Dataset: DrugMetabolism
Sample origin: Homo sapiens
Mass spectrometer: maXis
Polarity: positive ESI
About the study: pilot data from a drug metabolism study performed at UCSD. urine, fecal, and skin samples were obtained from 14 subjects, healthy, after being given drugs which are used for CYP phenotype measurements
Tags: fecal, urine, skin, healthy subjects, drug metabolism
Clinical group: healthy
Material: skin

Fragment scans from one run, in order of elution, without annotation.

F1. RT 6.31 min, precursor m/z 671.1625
{99.0769=38 108.0830=65 115.0727=34 117.0893=100 137.1045=67 157.1203=35 166.1265=49 175.1315=85 186.1239=47 195.8041=55 215.1448=49 233.1749=62 253.8449=29 279.1938=24 291.2148=23 505.3369=25 667.5438=24 668.5648=24}

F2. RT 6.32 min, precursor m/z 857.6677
{85.0624=3 233.1741=3 259.1619=3 281.1906=2 283.2697=4 284.2677=6 417.7232=2 640.4262=3 812.7120=3 853.5901=3 853.6358=3 853.7135=2 854.6552=5 854.6989=3 855.5103=5 855.5964=4 855.7073=3 857.6689=100}

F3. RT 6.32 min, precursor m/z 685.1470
{117.0898=32 157.0984=36 157.1212=26 175.1278=72 176.1332=28 186.1234=28 194.1118=25 227.1176=45 233.1745=61 244.1661=25 325.2231=32 409.2639=38 438.2885=27 603.4504=100 604.4531=54 630.6147=32 682.4942=40 683.5196=38}

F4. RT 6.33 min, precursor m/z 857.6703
{75.0574=2 175.1300=2 273.1714=2 283.2602=4 312.0975=2 323.2690=2 409.2705=2 583.4125=2 815.2574=2 853.6008=2 853.6987=5 853.7494=2 854.2966=3 854.6199=2 854.7212=3 855.1898=2 855.6550=5 857.6682=100}

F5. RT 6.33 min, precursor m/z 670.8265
{87.0377=29 108.0824=100 115.0716=42 117.0885=92 137.1049=52 166.1250=82 175.1300=81 186.1255=68 195.1490=30 195.8060=32 206.1409=58 215.1478=47 233.1782=63 273.1864=38 447.2934=33 505.3352=58 667.5411=65 668.5522=33}

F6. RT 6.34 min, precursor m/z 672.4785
{81.0262=37 99.0757=54 108.0822=89 115.0715=42 117.0871=100 137.1064=52 166.1255=60 175.1299=71 186.1232=51 195.1461=68 195.8044=55 215.1489=57 224.1687=36 233.1755=78 235.1626=37 244.1668=48 273.1877=35 447.2966=44}

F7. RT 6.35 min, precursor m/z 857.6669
{127.1452=2 133.9718=2 166.1257=2 283.2610=4 294.2874=2 309.2768=3 310.2835=2 423.3716=2 470.2510=2 583.8943=2 853.6309=3 853.7287=3 854.6491=3 854.7012=2 855.3408=2 855.5549=3 855.6735=3 857.6651=100}

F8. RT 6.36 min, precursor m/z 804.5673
{81.0258=31 101.0933=37 115.0725=31 117.0874=36 157.1201=36 175.1335=41 185.1146=33 186.1217=75 215.1443=83 233.1774=47 244.1668=100 273.1872=47 302.2084=87 331.2346=35 389.2544=29 447.2951=50 563.3725=36 737.4992=35}

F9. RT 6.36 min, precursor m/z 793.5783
{87.0362=17 99.0761=57 108.0822=64 115.0706=34 117.0888=74 137.1047=48 157.1233=28 166.1268=37 175.1331=100 176.1328=17 195.1485=22 204.1537=63 233.1725=83 273.1882=25 291.2151=52 292.2143=16 789.5509=19 791.5340=16}

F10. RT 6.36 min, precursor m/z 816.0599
{157.1035=4 186.1250=2 244.1636=5 309.2859=3 337.1017=2 355.0753=4 389.7754=2 563.3806=3 652.5878=2 677.4614=2 812.5889=2 813.1000=8 813.5617=4 813.6389=15 814.0844=5 814.2025=2 814.5524=27 816.0616=100}

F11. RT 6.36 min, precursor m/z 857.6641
{163.1429=2 235.0954=1 252.9395=3 259.1039=1 271.1911=2 283.2618=2 284.2704=3 314.7286=1 675.2892=1 737.5196=2 853.5618=1 853.6755=2 853.7246=2 854.6938=2 854.7620=2 855.6351=3 855.7216=2 857.6663=100}

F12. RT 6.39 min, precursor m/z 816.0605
{99.0756=2 175.1318=2 215.1443=4 233.1743=1 273.1921=2 309.2751=1 505.3258=2 679.4692=1 735.5142=2 737.5005=1 812.6048=1 813.0684=4 813.5896=6 813.6353=12 814.0869=4 814.4256=1 814.5549=21 816.0591=100}

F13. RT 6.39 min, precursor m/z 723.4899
{383.1397=4 439.2038=7 495.2685=20 496.2666=5 551.3292=29 552.3351=9 607.3901=32 608.3986=13 663.4548=100 664.4573=46 665.4592=13 685.4370=19 686.4380=6}

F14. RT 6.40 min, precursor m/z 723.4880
{117.0864=3 383.1434=7 439.2039=13 495.2656=29 496.2672=7 551.3307=35 552.3319=12 607.3919=50 608.3935=23 609.3983=4 663.4534=100 664.4564=54 665.4626=11 685.4354=23 686.4363=9}

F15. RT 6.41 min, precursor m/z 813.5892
{87.0401=56 117.0899=61 152.0791=64 217.1044=78 245.1675=49 365.1355=61 389.2431=100 424.7723=49 503.4181=51 505.3695=83 563.3749=77 617.4412=49 621.4205=59 795.5428=68 805.5800=50 809.6330=56 811.5950=65 811.6264=83}

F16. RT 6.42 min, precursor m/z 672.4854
{99.0760=31 101.0929=36 108.0827=100 115.0725=58 117.0887=98 137.1046=75 157.1216=28 166.1253=98 175.1297=87 186.1240=74 195.8040=33 215.1463=71 233.1746=46 244.1727=28 273.1888=26 447.2966=33 505.3330=32 563.3707=26}

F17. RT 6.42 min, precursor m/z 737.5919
{117.0882=5 137.1051=2 175.1317=6 244.1666=6 284.1161=3 291.2155=3 299.0541=3 309.2801=4 363.9268=3 411.3542=5 430.0872=3 503.1124=2 583.8952=4 607.3926=4 663.4531=7 735.5098=3 735.5853=3 737.5904=100}

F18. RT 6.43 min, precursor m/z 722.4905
{383.1417=3 439.2047=6 495.2672=15 496.2675=8 551.3281=26 552.3324=12 607.3912=41 608.3936=17 609.3954=3 663.4533=100 664.4570=52 665.4636=12 685.4374=13}

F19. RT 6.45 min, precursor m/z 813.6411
{123.0430=3 152.0804=5 283.2562=2 299.1891=3 302.2071=2 309.2815=4 365.1407=3 447.2937=3 448.2993=3 482.1023=3 516.5963=2 783.8646=2 808.3668=3 809.6506=2 809.6862=3 810.2057=2 811.6315=5 813.6430=100}

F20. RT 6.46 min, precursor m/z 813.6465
{111.1173=2 124.0881=2 149.0846=3 161.1351=2 169.1879=2 283.2626=5 284.2719=3 299.0558=3 355.0660=2 415.0505=2 505.3484=2 557.4108=2 663.4551=2 679.4648=2 737.4927=3 809.6880=3 811.6403=8 813.6412=100}

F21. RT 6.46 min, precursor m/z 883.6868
{217.1043=100 218.1059=10 283.2571=3 284.2643=5 879.7423=5 883.6849=54}

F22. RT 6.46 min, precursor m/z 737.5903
{147.1177=3 166.1252=5 175.1354=2 203.1245=2 232.8073=3 313.2603=3 331.1994=2 387.2932=2 411.3600=3 412.3607=3 421.2234=2 449.2914=2 481.2287=2 503.1143=3 544.5380=3 620.3981=3 735.5244=4 737.5908=100}

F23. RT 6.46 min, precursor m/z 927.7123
{117.0888=5 175.1324=3 202.1085=3 221.1883=3 261.1052=12 261.1337=29 262.1367=3 263.1375=3 267.1527=6 309.2898=4 326.2156=3 352.2526=3 467.3234=3 583.3874=3 888.5848=3 923.7450=5 924.7580=5 927.7074=100}

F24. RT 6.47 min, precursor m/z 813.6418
{99.0653=2 157.1165=3 186.1242=2 233.1723=2 283.2574=3 284.2732=2 309.2745=2 396.3794=2 411.3593=2 475.3693=1 493.4002=2 769.6632=1 795.5546=2 809.6910=2 810.6884=3 811.6094=5 811.6728=2 813.6415=100}

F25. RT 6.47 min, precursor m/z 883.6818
{217.1063=89 218.1091=18 219.1095=4 283.2647=4 309.2814=7 311.2930=3 316.1519=3 532.9130=3 664.4534=3 879.7144=8 880.5697=7 881.0874=3 881.5851=3 881.6299=3 881.6769=4 883.6843=100}

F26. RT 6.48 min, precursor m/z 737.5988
{117.0877=5 197.0184=3 221.0909=3 262.2516=9 267.1736=3 331.2217=3 365.3206=3 409.4072=3 411.3643=3 421.2351=3 503.1111=3 544.5183=3 581.4213=3 583.9133=3 663.4506=3 724.5838=3 735.5643=4 737.5898=100}

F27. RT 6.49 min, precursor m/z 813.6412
{108.0853=1 239.0964=1 262.2572=1 283.2625=4 284.2650=2 299.0606=1 306.2154=1 313.6961=1 317.1695=1 355.0681=1 411.3656=1 415.0351=1 809.6928=3 810.7000=2 811.3224=1 811.6268=4 811.6865=2 813.6403=100}

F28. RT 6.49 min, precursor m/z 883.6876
{217.1047=32 218.1100=5 219.1148=4 283.2609=4 284.2704=3 310.2775=5 335.2241=2 415.3750=2 568.2005=2 862.1763=2 879.7094=2 880.1237=2 880.2573=3 880.5702=4 880.7332=2 881.5414=2 881.9434=2 883.6809=100}

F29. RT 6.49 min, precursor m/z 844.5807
{159.1364=8 185.1340=10 186.1252=10 331.2319=8 337.1068=9 390.2527=8 682.6270=11 683.6371=7 840.5775=9 840.6594=27 841.5776=27 841.6555=13 841.9030=17 842.2535=12 842.6125=13 842.6936=9 843.0728=10 844.5844=100}

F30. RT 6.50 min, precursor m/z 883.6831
{85.0972=3 169.0884=2 217.1048=16 218.1055=2 233.1745=2 283.2646=2 309.2805=5 310.2820=5 404.1594=2 482.3580=2 851.0289=2 879.7344=7 880.5892=3 880.7252=2 881.0947=4 881.6554=2 881.7354=2 883.6824=100}

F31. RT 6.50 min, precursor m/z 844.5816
{99.0802=5 101.0929=3 157.1008=5 331.2361=4 447.2911=3 460.3418=4 563.3687=4 679.4617=4 737.4871=4 840.5909=3 840.6554=18 841.0892=3 841.5818=10 841.6332=4 842.0985=3 842.2510=5 842.6062=6 844.5828=100}

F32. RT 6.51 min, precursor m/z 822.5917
{99.0762=27 115.0739=35 117.0879=85 157.1201=41 166.1261=29 175.1329=87 195.1468=16 233.1759=100 262.1952=22 283.2626=15 291.2175=44 291.7184=22 309.2789=16 320.2365=29 349.7616=15 350.2666=23 407.3092=17 599.4365=19}

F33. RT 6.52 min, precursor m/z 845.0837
{186.1226=5 215.1452=4 233.1710=3 283.2599=3 505.3292=4 561.3670=3 564.3775=5 679.4585=3 841.1096=4 841.5197=3 841.6681=4 841.9175=6 842.0917=4 842.2455=8 842.5913=9 842.6501=5 843.5766=27 845.0833=100}

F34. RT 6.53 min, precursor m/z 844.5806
{117.0884=3 159.1398=2 175.1331=4 186.1215=4 231.1565=2 233.1778=2 447.2939=3 448.2914=3 563.3900=2 840.6656=11 841.0807=3 841.5916=7 841.6626=5 841.9091=4 842.1021=5 842.2308=3 842.6085=7 844.5846=100}

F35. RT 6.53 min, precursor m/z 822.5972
{87.0394=22 99.0784=27 101.0936=18 108.0818=24 115.0723=28 117.0880=59 137.1039=28 157.1202=27 166.1268=37 175.1321=100 204.1536=31 231.1589=16 233.1774=57 262.1968=41 291.2119=19 320.2401=14 349.2588=20 350.2643=14}

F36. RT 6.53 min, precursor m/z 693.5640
{99.0769=6 108.0840=6 115.0715=8 157.1203=6 166.1221=4 175.1310=7 260.1924=4 260.8508=4 283.2668=8 350.2293=4 528.5018=4 622.4160=3 690.7861=5 691.4509=6 691.5237=6 691.6234=3 691.7966=6 693.5635=100}

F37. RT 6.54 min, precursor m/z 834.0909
{101.0929=35 117.0873=77 157.1222=34 175.1325=48 186.1233=68 215.1484=34 233.1755=29 244.1658=100 273.1879=63 283.2628=59 302.2088=61 331.2285=61 447.2979=41 505.3347=54 563.3790=43 621.4159=49 830.5563=35 831.6174=28}

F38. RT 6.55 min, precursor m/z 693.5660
{108.0812=5 115.0730=3 117.0905=6 137.1071=6 166.1219=3 175.1328=6 176.1377=4 206.1394=4 215.1789=3 309.2801=3 338.6625=3 395.3563=3 563.3813=5 596.4579=6 691.1057=3 691.4586=4 691.5244=4 693.5654=100}

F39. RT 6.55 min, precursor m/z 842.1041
{117.0961=6 157.1224=12 175.1322=15 204.1535=8 215.1418=6 233.1733=6 244.1650=10 311.2008=5 447.3018=6 505.3485=10 563.3719=5 679.4625=11 737.5044=8 795.5521=6 833.5870=5 839.0783=5 839.6584=100 842.1052=24}

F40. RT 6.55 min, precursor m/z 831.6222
{81.0247=36 117.0879=81 157.1190=52 175.1321=84 186.1227=100 215.1449=88 244.1634=58 273.1870=78 302.2066=73 389.2505=57 447.2939=61 505.3390=43 563.3804=55 621.4123=38 679.4567=35 737.5011=76 829.5623=88 830.0588=75}

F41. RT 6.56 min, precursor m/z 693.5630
{99.0758=6 108.0805=8 117.0868=8 157.1073=4 166.1274=4 175.1311=5 186.1219=4 195.1480=5 233.1684=4 302.2060=6 389.2503=6 412.2943=4 447.2916=8 466.2963=5 563.3745=6 621.4086=5 691.5572=8 693.5650=100}

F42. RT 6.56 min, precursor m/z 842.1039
{117.0868=10 157.1197=6 175.1339=6 186.1233=10 204.1531=7 215.1495=6 233.1748=5 313.1985=9 331.2317=5 389.2524=8 418.2939=6 447.2943=5 505.3352=6 525.3567=6 563.3781=11 679.4556=9 839.6562=100 842.1040=14}

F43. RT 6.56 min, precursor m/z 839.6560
{87.0400=5 99.0763=9 108.0801=7 117.0879=7 186.1211=6 215.1430=9 215.1663=6 233.1720=9 273.1849=9 283.2613=18 360.2517=7 447.2913=6 506.3521=6 679.4526=7 783.8650=5 835.9355=5 837.6219=5 839.6580=100}

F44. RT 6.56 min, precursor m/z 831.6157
{99.0768=29 117.0869=100 157.1053=31 157.1187=43 186.1239=50 215.1454=60 233.1762=27 244.1649=60 273.1853=64 331.2305=26 389.2578=38 447.2997=34 505.3308=26 621.4186=36 679.4611=28 737.5098=26 829.5596=41 830.0579=39}

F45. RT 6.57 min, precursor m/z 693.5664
{117.0885=10 157.1243=2 166.1287=3 173.1209=4 175.1295=4 185.1073=4 195.1525=3 215.1420=6 224.1723=3 233.1718=6 244.1692=2 505.3450=4 563.3727=5 621.4207=3 690.5101=4 691.4957=5 691.5573=5 693.5621=100}

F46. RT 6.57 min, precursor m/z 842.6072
{115.0713=5 157.1221=4 175.1316=11 186.1187=4 273.1919=3 389.2636=4 447.2879=3 534.8810=5 563.3744=9 621.4153=5 838.7331=3 839.6538=100 840.6616=60 842.6090=16}

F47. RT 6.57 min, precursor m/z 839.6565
{81.0266=4 117.0849=8 173.0740=5 186.1242=11 206.1443=5 215.1481=5 273.1875=9 282.2518=4 283.2629=10 284.2678=4 302.2095=5 310.2875=8 447.3013=8 563.3731=9 622.4257=5 737.4909=7 835.6915=8 839.6570=100}

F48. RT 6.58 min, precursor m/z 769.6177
{99.0761=5 108.0822=6 117.0876=6 157.1264=4 166.1408=3 175.1330=3 215.1467=8 233.1553=6 284.2780=5 291.2151=3 307.2563=3 308.2672=3 309.2849=3 398.2747=4 672.3810=3 766.6669=3 767.5989=36 769.6143=100}

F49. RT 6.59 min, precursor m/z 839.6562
{99.0755=3 117.0855=3 175.1331=2 215.1461=5 244.1639=3 273.1896=4 283.2642=6 309.2823=9 447.2930=8 450.3589=2 679.4623=4 834.0915=3 835.7099=2 836.7118=3 837.5439=3 837.6514=2 837.7114=3 839.6589=100}

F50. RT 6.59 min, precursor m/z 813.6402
{149.0387=1 266.9950=1 281.0168=1 283.2630=4 284.2665=2 284.3260=1 309.2812=5 322.2436=1 437.2892=1 557.4070=1 769.6719=2 809.6268=3 809.6904=3 810.6119=2 810.6685=2 810.6999=3 811.6253=14 813.6423=100}

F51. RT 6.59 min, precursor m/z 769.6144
{87.0388=3 108.0806=2 117.0861=3 137.1045=2 173.1159=2 175.1344=4 186.1203=2 195.1444=3 195.8026=3 196.9692=2 215.1413=3 224.1702=3 279.1986=2 283.2604=3 765.6758=2 766.6466=2 767.5994=28 769.6171=100}

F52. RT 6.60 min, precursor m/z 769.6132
{87.0422=3 108.0821=6 115.0714=2 117.0908=3 157.1190=2 175.1287=5 195.8006=2 206.1425=2 233.1750=5 253.8463=2 262.1919=2 283.2619=2 307.2581=2 309.2780=3 360.2479=2 765.6579=2 767.6044=24 769.6161=100}

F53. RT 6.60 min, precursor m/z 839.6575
{99.0789=3 117.0876=3 175.1308=6 215.1451=3 244.1646=3 283.2639=5 309.2790=3 389.2569=2 447.2926=3 563.3798=3 621.4103=4 679.4543=4 741.5089=2 835.7198=4 836.6854=2 837.6627=3 837.7186=4 839.6572=100}

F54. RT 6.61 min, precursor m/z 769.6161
{115.0720=1 117.0922=2 175.1357=2 178.9977=1 180.9762=1 215.1438=2 233.1687=2 264.1870=2 283.2626=2 284.2681=2 307.2571=1 309.2773=2 447.3036=1 766.5623=2 766.5906=2 766.6601=2 767.6010=19 769.6158=100}

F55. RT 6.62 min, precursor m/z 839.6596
{117.0807=3 173.0755=2 186.1293=4 233.1762=2 283.2644=5 309.2769=3 310.2818=2 331.2081=2 439.2929=2 505.3307=2 622.4324=1 679.4555=2 736.4823=2 835.7018=4 836.6979=2 837.6238=1 837.6829=2 839.6563=100}

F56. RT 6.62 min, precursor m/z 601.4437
{153.1219=9 188.1294=12 195.1008=10 241.1888=9 247.0114=9 253.1922=9 255.2401=16 283.2633=56 284.2551=11 302.2820=9 317.1683=52 353.9828=9 365.1346=10 411.3593=60 523.3276=10 537.0016=9 599.4648=13 601.4381=100}

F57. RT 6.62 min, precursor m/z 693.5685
{81.0316=4 115.0720=3 117.0890=15 137.0997=7 166.1272=6 175.1309=7 186.1225=4 206.1388=5 215.1448=8 233.1729=6 273.1901=6 284.2897=3 352.2910=3 447.2878=3 505.8539=3 561.3588=4 575.5571=3 693.5614=100}

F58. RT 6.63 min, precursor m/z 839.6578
{117.0882=4 157.1006=1 175.1357=2 186.1228=2 229.9907=1 233.1759=1 243.1690=1 283.2612=2 302.2061=1 309.2811=3 310.2821=2 505.3026=1 737.5013=1 834.0684=1 835.7043=3 836.5485=1 836.7183=3 839.6565=100}

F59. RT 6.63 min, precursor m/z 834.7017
{117.0887=14 157.1018=16 159.1308=10 175.1297=24 186.1237=28 215.1484=20 244.1638=12 302.2070=17 309.2802=100 310.2845=15 389.2485=15 447.2985=14 505.3300=17 505.3642=15 563.3651=9 621.4267=12 679.4607=18 834.6964=27}

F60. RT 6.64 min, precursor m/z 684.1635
{87.0380=16 108.0839=21 117.0892=64 118.0891=13 137.1062=26 153.0121=13 157.1235=15 159.1339=21 166.1290=15 175.1328=100 204.1542=21 233.1736=22 267.1813=18 291.2236=29 365.1367=27 366.1407=37 367.1439=16 680.5536=45}
